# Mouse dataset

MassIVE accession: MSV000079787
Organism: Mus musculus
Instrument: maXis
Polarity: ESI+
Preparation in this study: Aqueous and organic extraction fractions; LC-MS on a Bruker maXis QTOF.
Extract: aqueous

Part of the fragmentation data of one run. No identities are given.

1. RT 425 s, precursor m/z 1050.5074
**33-100%** 120.0790, 244.0923, 357.1414
**8-33%** 129.1028, 201.0855, 227.0992, 229.0834, 235.1096, 246.1089, 470.2202

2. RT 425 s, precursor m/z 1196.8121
**33-100%** 120.0797, 129.0992, 199.1095, 229.0851, 244.0900, 246.1079, 357.1397
**8-33%** 199.0685, 229.1216, 302.1036

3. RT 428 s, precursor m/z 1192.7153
**33-100%** 120.0808, 136.0729, 244.0935, 246.1061, 357.1399
**8-33%** 133.0622, 191.1063, 228.1299, 343.1634, 453.1915

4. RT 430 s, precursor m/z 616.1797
**33-100%** 557.1633, 616.1749
**8-33%** 470.4969, 558.1677, 559.1747, 614.1768
**0-8%** 301.9664, 443.9071, 471.2354, 478.0014

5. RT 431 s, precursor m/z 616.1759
**33-100%** 557.1608, 616.1749
**8-33%** 558.1647, 614.1802
**0-8%** 117.0563, 425.9117, 444.3014, 469.5091, 498.1499, 555.1711

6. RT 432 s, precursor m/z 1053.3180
**33-100%** 120.0804, 129.1028, 136.0765, 228.1352, 229.0822, 241.0805, 244.0939, 246.1077, 357.1425, 470.2186

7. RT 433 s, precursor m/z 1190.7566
**33-100%** 120.0822, 129.1034, 199.1062, 229.0825, 229.1199, 244.0949, 357.1371, 358.1479, 407.1546, 571.2715

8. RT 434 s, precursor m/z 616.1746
**33-100%** 557.1623, 616.1748
**8-33%** 558.1654, 614.1782
**0-8%** 498.1506, 509.9309, 543.1500, 555.1628, 556.1714, 559.1707

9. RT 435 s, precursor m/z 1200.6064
**33-100%** 120.0821, 130.1067, 136.0732, 244.0944, 357.1432
**8-33%** 110.0714, 133.0622, 219.1421, 229.0868, 343.1628

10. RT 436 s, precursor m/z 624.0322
**33-100%** 622.0280
**8-33%** 540.0042
**0-8%** 393.9726, 415.9703, 455.9849, 475.9930, 477.9861, 558.0147, 624.0369

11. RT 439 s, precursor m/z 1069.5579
**33-100%** 145.0467, 405.3482, 423.3596
**8-33%** 136.0775, 138.0556, 171.1133, 172.0779, 245.0796, 424.3648, 558.2072

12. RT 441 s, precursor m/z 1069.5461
**33-100%** 145.0515, 423.3623
**8-33%** 104.0543, 120.0796, 129.1029, 159.0208, 217.1945, 405.3504, 406.3340, 441.3739

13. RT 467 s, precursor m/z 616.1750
**33-100%** 616.1772
**8-33%** 338.9059, 361.3703, 437.1984, 455.3772, 463.2851, 557.1566, 558.1642, 597.2209, 614.1847

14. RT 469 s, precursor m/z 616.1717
**33-100%** 616.1727
**8-33%** 120.0806, 247.9681, 259.1031, 366.3091, 401.7638, 438.7801, 467.5313, 557.1617, 558.1703

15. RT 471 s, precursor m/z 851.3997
**33-100%** 120.0797, 437.1902, 438.1904
**8-33%** 129.1009, 155.0788, 159.0893, 216.1356, 325.1587, 340.1537, 761.4319

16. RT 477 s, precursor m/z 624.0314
**33-100%** 622.0286
**8-33%** 540.0054
**0-8%** 393.9705, 413.9731, 455.9865, 475.9963, 477.9877, 541.0063, 558.0133, 624.0291

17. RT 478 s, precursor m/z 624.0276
**33-100%** 622.0288
**8-33%** 540.0060
**0-8%** 393.9664, 413.9774, 415.9728, 455.9898, 475.9928, 477.9886, 541.0172, 558.0176

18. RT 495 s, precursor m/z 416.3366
**33-100%** 416.3384
**8-33%** 107.0827, 119.0847, 133.0663, 144.0991, 145.0523, 219.2089, 248.8435, 256.9200, 348.3802

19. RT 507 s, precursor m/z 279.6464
**33-100%** 104.1061, 124.9992, 136.9308, 162.9464, 184.0729
**8-33%** 112.9917, 118.9195, 180.9559, 192.9570, 210.9685

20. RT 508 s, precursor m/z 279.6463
**33-100%** 104.1072, 118.9207, 124.9985, 136.9307, 162.9454, 184.0727
**8-33%** 112.9914, 154.9421, 180.9569, 198.9658

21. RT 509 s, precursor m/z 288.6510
**33-100%** 136.9302, 154.9419, 184.0725
**8-33%** 125.0001, 126.0020, 192.9550, 210.9700, 237.9949, 240.0988, 258.0200

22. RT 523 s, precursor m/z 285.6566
**33-100%** 104.1076, 112.9921, 136.9305, 162.9464, 180.9567, 184.0733, 210.9684
**8-33%** 131.0011, 192.9563, 208.0047

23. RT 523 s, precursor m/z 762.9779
**33-100%** 104.1072, 184.0708, 459.2503, 515.3093, 518.3190
**8-33%** 185.0737, 478.3318, 496.3323, 515.8133, 519.3257

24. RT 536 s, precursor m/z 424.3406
**33-100%** 424.3419
**8-33%** 135.1151, 144.0998, 161.1291, 179.1378, 184.0753, 244.0818, 309.2108, 317.1855, 353.1886

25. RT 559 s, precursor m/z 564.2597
**33-100%** 459.2192, 477.2267, 495.2402
**8-33%** 184.0725, 192.9529, 326.0900, 460.2213, 468.2286, 477.7354, 478.2247

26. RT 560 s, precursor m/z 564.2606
**33-100%** 459.2136, 477.2277, 495.2413
**8-33%** 136.9294, 154.9405, 184.0721, 210.9686, 468.2165, 478.2312, 534.2477

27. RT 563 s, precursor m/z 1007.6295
**33-100%** 184.0723, 341.3031, 482.3239, 524.3691, 525.3710
**8-33%** 104.1072, 342.3073, 421.2698, 464.3127, 483.3238

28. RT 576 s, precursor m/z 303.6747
**33-100%** 136.9308, 154.9426, 184.0714, 192.9573, 210.9684
**8-33%** 104.1063, 118.9207, 158.0408, 228.9781, 240.0907

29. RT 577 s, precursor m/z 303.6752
**33-100%** 118.9197, 136.9308, 154.9424, 184.0719, 192.9555, 210.9666
**8-33%** 139.0310, 162.9467, 172.9511, 229.9760

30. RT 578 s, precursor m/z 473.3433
**33-100%** 473.3434
**8-33%** 156.9571, 184.0735, 221.0083, 236.9369, 344.9490, 350.2849, 365.3731, 392.8664, 421.2099

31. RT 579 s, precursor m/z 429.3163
**33-100%** 429.3150
**8-33%** 183.1719, 184.0772, 270.9480, 323.9148, 336.9072, 339.2206, 341.2220, 346.2216, 373.1056

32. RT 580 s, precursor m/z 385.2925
**33-100%** 385.2920
**8-33%** 161.1261, 192.9573, 256.8915, 259.0012, 313.2092, 315.2059, 337.0990, 360.2595, 360.8792

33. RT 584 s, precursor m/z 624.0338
**33-100%** 622.0304
**8-33%** 540.0057
**0-8%** 289.9435, 331.9475, 393.9666, 455.9889, 475.9924, 477.9888, 558.0148, 624.0281

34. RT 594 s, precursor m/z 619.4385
**33-100%** 475.9985, 477.9904, 540.0098, 558.0174, 619.4404
**8-33%** 329.9523, 331.9562, 351.9622, 393.9686, 541.0046

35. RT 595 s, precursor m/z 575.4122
**33-100%** 184.0725, 575.4094
**8-33%** 98.9854, 125.0010, 154.0089, 334.3818, 359.9380, 425.4602, 489.0889, 524.3776

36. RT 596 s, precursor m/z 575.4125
**33-100%** 575.4105
**8-33%** 104.1054, 184.0748, 430.5161, 459.8989, 475.5831
**0-8%** 274.8934, 449.2654, 463.9496, 473.9093

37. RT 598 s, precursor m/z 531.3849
**33-100%** 531.3858
**8-33%** 315.6721, 337.9322, 342.3061, 343.2977, 356.8635, 464.5499
**0-8%** 146.1056, 198.9760, 207.0574

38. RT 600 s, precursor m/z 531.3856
**33-100%** 531.3875
**8-33%** 411.1893
**0-8%** 245.0249, 265.9589, 281.9902, 283.2013, 400.1103, 434.2573, 443.4671, 516.1837

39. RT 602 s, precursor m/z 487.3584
**33-100%** 487.3644
**8-33%** 201.0026, 310.9589, 314.2798, 334.9391, 352.0378, 398.9450, 401.0387, 405.0502, 447.2810

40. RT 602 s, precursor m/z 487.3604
**33-100%** 487.3553
**8-33%** 313.2735, 443.1111, 445.2754
**0-8%** 225.9290, 297.1786, 313.9138, 337.4021, 411.6617, 425.1853

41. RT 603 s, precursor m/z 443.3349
**33-100%** 443.3330
**8-33%** 136.9237, 136.9465, 142.0044, 144.9294, 154.9316, 172.9425, 229.9131, 296.9351, 301.0543

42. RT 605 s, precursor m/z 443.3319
**33-100%** 443.3346
**8-33%** 195.0486, 228.1752, 237.9766, 291.1642, 297.9236, 299.1960, 334.8225, 387.3828, 439.3320

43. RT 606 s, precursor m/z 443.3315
**33-100%** 443.3346
**8-33%** 186.9297, 244.9564, 278.8541, 304.0591, 304.9030, 323.2272, 344.1104, 357.1006, 437.8314

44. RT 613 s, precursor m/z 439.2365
**33-100%** 319.1927, 337.2027
**8-33%** 150.8932, 199.8925, 319.1011, 320.1982, 327.9104, 328.9095, 355.2169, 367.1941

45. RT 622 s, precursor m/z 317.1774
**33-100%** 317.1774
**8-33%** 119.0826, 136.9301, 154.0243, 181.0554, 192.9527, 209.0826, 224.9518, 274.0130, 315.1542

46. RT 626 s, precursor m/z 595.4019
**33-100%** 317.1770, 335.1862
**8-33%** 304.2291, 318.1819, 319.1873, 336.1870
**0-8%** 262.0043, 302.2005, 312.9482, 554.1052

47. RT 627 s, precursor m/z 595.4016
**33-100%** 317.1783, 335.1892
**8-33%** 301.2026, 318.1822, 336.1898, 337.1906, 338.2130, 341.1718
**0-8%** 319.1833, 593.6761

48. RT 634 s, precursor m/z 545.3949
**33-100%** 293.1778, 311.1895
**8-33%** 294.1762, 312.1938, 317.1758, 329.1990, 330.2033, 429.2163, 487.2823, 545.3990

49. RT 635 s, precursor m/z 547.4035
**33-100%** 293.1789, 311.1892, 329.1973
**8-33%** 294.1835, 312.1907, 313.1928, 545.4086
**0-8%** 304.6841, 330.2018, 341.3037

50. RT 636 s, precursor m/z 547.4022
**33-100%** 293.1787, 311.1891
**8-33%** 294.1808, 312.1904, 329.1996
**0-8%** 139.1163, 313.1976, 330.1998, 461.2700, 545.3834

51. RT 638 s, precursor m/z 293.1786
**33-100%** 293.1802
**8-33%** 110.9761, 121.1000, 135.1180, 136.9351, 149.1330, 163.1487, 203.0448, 253.1504, 255.1277

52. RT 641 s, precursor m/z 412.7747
**33-100%** 184.0725, 319.1949, 329.1959, 337.2047
**8-33%** 125.0030, 293.1792, 318.2197, 335.1905, 339.2122, 376.3118

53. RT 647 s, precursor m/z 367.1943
**33-100%** 367.1949
**8-33%** 97.9659, 104.9997, 131.0207, 179.0385, 189.1649, 209.0496, 219.0660, 241.1185, 317.1997

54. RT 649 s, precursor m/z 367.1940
**33-100%** 367.1940
**8-33%** 179.0398
**0-8%** 97.9670, 105.0003, 131.0839, 157.0169, 165.0231, 209.0494, 210.0556, 219.0650

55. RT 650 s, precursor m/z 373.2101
**33-100%** 373.2093
**8-33%** 196.0364, 214.0109, 228.9424, 243.1406, 247.9307, 293.1837, 329.2357, 333.7852, 371.1883

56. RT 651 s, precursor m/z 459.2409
**33-100%** 367.1925, 368.1983
**8-33%** 132.1015, 215.0515, 319.1842, 319.2323, 369.1974, 371.1849, 385.2076, 457.3534

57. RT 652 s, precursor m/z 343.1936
**33-100%** 319.1942, 320.1985, 337.2044, 343.1923
**8-33%** 105.0009, 105.0740, 193.0495, 303.2149, 321.2273, 338.2077

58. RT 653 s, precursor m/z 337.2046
**33-100%** 184.9865, 319.1973, 337.2038
**8-33%** 140.9975, 165.0231, 167.0355, 170.9939, 174.9871, 185.0116, 189.0056

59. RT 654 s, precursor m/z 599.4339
**33-100%** 319.1940, 337.2043
**8-33%** 320.1980, 338.2074, 355.2148
**0-8%** 321.2144, 339.2098, 356.2200, 543.3370

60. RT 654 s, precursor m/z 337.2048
**33-100%** 128.9841, 158.9735, 185.0099, 189.0056, 319.1896, 337.2012
**8-33%** 152.9945, 170.9940, 176.9938, 199.0038

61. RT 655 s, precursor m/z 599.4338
**33-100%** 319.1936, 337.2044
**8-33%** 320.1971, 338.2078, 355.2155
**0-8%** 321.1891, 321.2205, 339.2119, 543.3414

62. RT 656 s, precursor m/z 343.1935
**33-100%** 319.1929, 337.2041
**8-33%** 320.2010, 321.2256, 323.1900, 338.2079, 343.1919
**0-8%** 110.9759, 169.1069, 267.1300

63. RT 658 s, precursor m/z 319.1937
**33-100%** 319.1931
**8-33%** 95.0864, 109.1003, 110.9741, 175.1425
**0-8%** 107.0847, 193.0938, 221.0882, 239.1014, 262.1267

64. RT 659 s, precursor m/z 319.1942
**33-100%** 319.1926
**8-33%** 110.9748, 128.9885, 133.0327, 147.1138
**0-8%** 97.9682, 109.1021, 123.0792, 153.0222, 221.0848

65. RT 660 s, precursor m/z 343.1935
**33-100%** 319.1936, 337.2025, 343.1925
**8-33%** 119.0843, 135.0479, 237.1267, 303.2122, 320.1990, 321.2293, 338.2053

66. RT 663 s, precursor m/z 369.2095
**33-100%** 367.1927, 369.2086
**8-33%** 204.9750, 291.9389, 312.1461, 327.2234, 337.2078, 339.2165, 341.2006, 355.2171

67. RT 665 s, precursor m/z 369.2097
**33-100%** 369.2093
**8-33%** 139.0088, 161.1335, 196.0383, 230.1244, 249.1167, 323.1908, 325.1976, 327.2232, 367.1923

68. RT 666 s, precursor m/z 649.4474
**33-100%** 369.2091
**8-33%** 367.1979, 368.1936, 370.2139, 387.2124
**0-8%** 337.2071, 343.1894, 371.2136, 373.2081, 647.4423

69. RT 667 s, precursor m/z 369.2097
**33-100%** 369.2073
**8-33%** 110.9734, 175.0013, 234.9651, 319.1941, 323.1685, 325.1931, 327.2186, 337.2055, 367.1933

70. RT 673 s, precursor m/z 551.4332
**33-100%** 295.1958, 313.2043, 331.2165
**8-33%** 257.2465, 275.2624, 296.1988, 314.2090, 332.2176, 333.2131, 506.3700

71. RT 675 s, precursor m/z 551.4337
**33-100%** 295.1932, 313.2043, 331.2150
**8-33%** 257.2476, 314.2084, 332.2155, 349.2283, 376.4019
**0-8%** 296.2069, 478.3322

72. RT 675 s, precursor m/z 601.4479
**33-100%** 345.2099
**8-33%** 343.1927, 346.2126, 363.2196, 364.2222
**0-8%** 301.2115, 303.2154, 321.2268, 325.2133, 337.2101

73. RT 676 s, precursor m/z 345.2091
**33-100%** 345.2100
**8-33%** 131.0879, 133.0319, 136.9955, 200.1317, 255.1050, 269.1169, 296.1968, 303.2200, 331.2135

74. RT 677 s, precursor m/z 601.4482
**33-100%** 345.2105, 363.2198
**8-33%** 301.2118, 343.1934, 346.2135, 364.2245
**0-8%** 321.2287, 325.2114, 344.2009, 347.2097

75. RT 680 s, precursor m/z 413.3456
**33-100%** 295.1959, 313.2061, 319.1916, 331.2110, 337.2056
**8-33%** 175.0076, 329.2343, 341.2406, 367.1925, 369.2083

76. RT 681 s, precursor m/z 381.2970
**33-100%** 295.1929, 313.2055, 331.2141
**8-33%** 296.1954, 314.2090, 315.2331, 332.2215, 342.2386, 360.2465, 361.2528

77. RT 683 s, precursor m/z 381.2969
**33-100%** 295.1938, 313.2035, 331.2133
**8-33%** 219.0968, 296.1989, 314.2072, 332.2197, 333.2480, 337.2017, 360.2505

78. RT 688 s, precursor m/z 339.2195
**33-100%** 321.2096, 339.2198
**8-33%** 124.9720, 154.1225, 165.0193, 295.1948, 313.2086, 322.2077, 331.2081, 337.2040

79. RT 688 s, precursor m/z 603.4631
**33-100%** 321.2094, 339.2195, 357.2310
**8-33%** 319.1940, 322.2126, 337.2033, 340.2203
**0-8%** 341.2242, 343.2505, 358.2335

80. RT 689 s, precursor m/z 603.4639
**33-100%** 321.2094, 339.2204
**8-33%** 322.2149, 340.2228, 357.2307
**0-8%** 319.1945, 337.2047, 341.2269, 358.2325

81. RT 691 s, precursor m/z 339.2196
**33-100%** 321.2105, 339.2213
**8-33%** 88.9041, 157.0169, 199.0349, 213.0176, 295.2043, 314.1993, 319.7303, 322.2172

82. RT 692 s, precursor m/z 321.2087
**33-100%** 321.2079
**8-33%** 107.0863, 109.1006, 121.0995, 149.1317, 163.1437, 177.1632, 185.0480, 205.1955, 247.2400

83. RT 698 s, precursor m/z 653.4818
**33-100%** 371.2236
**8-33%** 372.2280, 389.2393, 390.2303
**0-8%** 135.1128, 255.1367, 373.2325, 380.2856, 398.0946, 540.6350

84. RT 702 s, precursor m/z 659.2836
**33-100%** 659.2881
**8-33%** 158.0760, 306.0960, 327.2229, 353.2450, 354.1954, 377.2330, 385.8055, 397.0468, 559.1056

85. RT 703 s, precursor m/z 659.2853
**33-100%** 659.2852
**8-33%** 319.1897, 347.0998, 362.1882, 377.2437, 380.7599, 432.1200, 616.1852, 657.3531
**0-8%** 196.9515

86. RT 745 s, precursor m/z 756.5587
**33-100%** 184.0734, 756.5604
**0-8%** 98.9814, 104.1041, 146.9844, 185.0767, 576.5018, 615.5669, 617.5843, 697.4625

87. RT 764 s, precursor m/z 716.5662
**33-100%** 184.0729, 264.2675, 265.2690, 282.2816
**8-33%** 283.2918, 300.2833, 506.4929, 518.4886, 519.5007, 536.4931

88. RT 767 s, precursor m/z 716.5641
**33-100%** 184.0727, 252.2667, 264.2686
**8-33%** 265.2707, 272.2516, 282.2767, 518.4958, 519.4944, 536.4986, 537.5027

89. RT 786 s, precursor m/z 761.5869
**33-100%** 184.0736
**8-33%** 185.0767, 623.5016
**0-8%** 186.0792, 617.5873, 624.5071, 758.5652, 759.5649, 761.5845

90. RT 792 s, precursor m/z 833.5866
**33-100%** 184.0735
**8-33%** 146.9812, 185.0760, 833.5823
**0-8%** 647.4960, 649.5151, 771.4816, 773.5028, 829.5525, 830.5597

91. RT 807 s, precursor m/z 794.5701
**33-100%** 184.0726
**8-33%** 146.9828, 185.0763, 651.5303, 652.5345
**0-8%** 91.0544, 597.4810, 653.5399, 780.5480, 792.5784

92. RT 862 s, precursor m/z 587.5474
**33-100%** 587.5483
**8-33%** 115.9691, 320.1467, 392.7437, 503.2521, 530.3324, 534.4608, 583.1035, 584.7338, 585.5112

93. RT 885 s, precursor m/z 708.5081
**33-100%** 495.2644, 551.3271, 552.3281, 607.3884, 608.3915, 663.4543, 664.4453
**8-33%** 439.2022, 496.2690, 609.3995

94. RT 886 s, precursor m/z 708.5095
**33-100%** 495.2654, 551.3268, 552.3290, 607.3906, 608.3923, 663.4507, 664.4551
**8-33%** 439.2061, 496.2668, 609.3970

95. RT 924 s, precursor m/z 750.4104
**33-100%** 709.3777, 710.3812, 711.3812
**8-33%** 693.3554, 712.3898
**0-8%** 253.8704, 263.2727, 573.8239, 706.4745, 716.1722

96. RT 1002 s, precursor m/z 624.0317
**33-100%** 622.0288
**8-33%** 540.0075
**0-8%** 393.9702, 413.9792, 415.9730, 455.9882, 475.9942, 477.9884, 558.0160, 624.0378

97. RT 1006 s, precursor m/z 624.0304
**33-100%** 622.0287
**8-33%** 540.0050
**0-8%** 289.9433, 393.9679, 455.9897, 475.9920, 477.9872, 541.0069, 558.0177, 624.0292

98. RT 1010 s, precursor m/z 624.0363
**33-100%** 622.0294
**8-33%** 540.0055
**0-8%** 393.9681, 413.9746, 415.9677, 455.9834, 475.9933, 477.9858, 558.0148, 624.0330

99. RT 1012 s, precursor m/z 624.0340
**33-100%** 622.0298
**8-33%** 540.0059
**0-8%** 393.9707, 413.9765, 415.9732, 475.9887, 477.9903, 541.0073, 558.0167, 624.0281

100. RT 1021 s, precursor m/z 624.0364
**33-100%** 622.0307
**8-33%** 540.0074
**0-8%** 393.9707, 413.9771, 455.9874, 475.9978, 477.9869, 541.0096, 558.0177, 624.0337
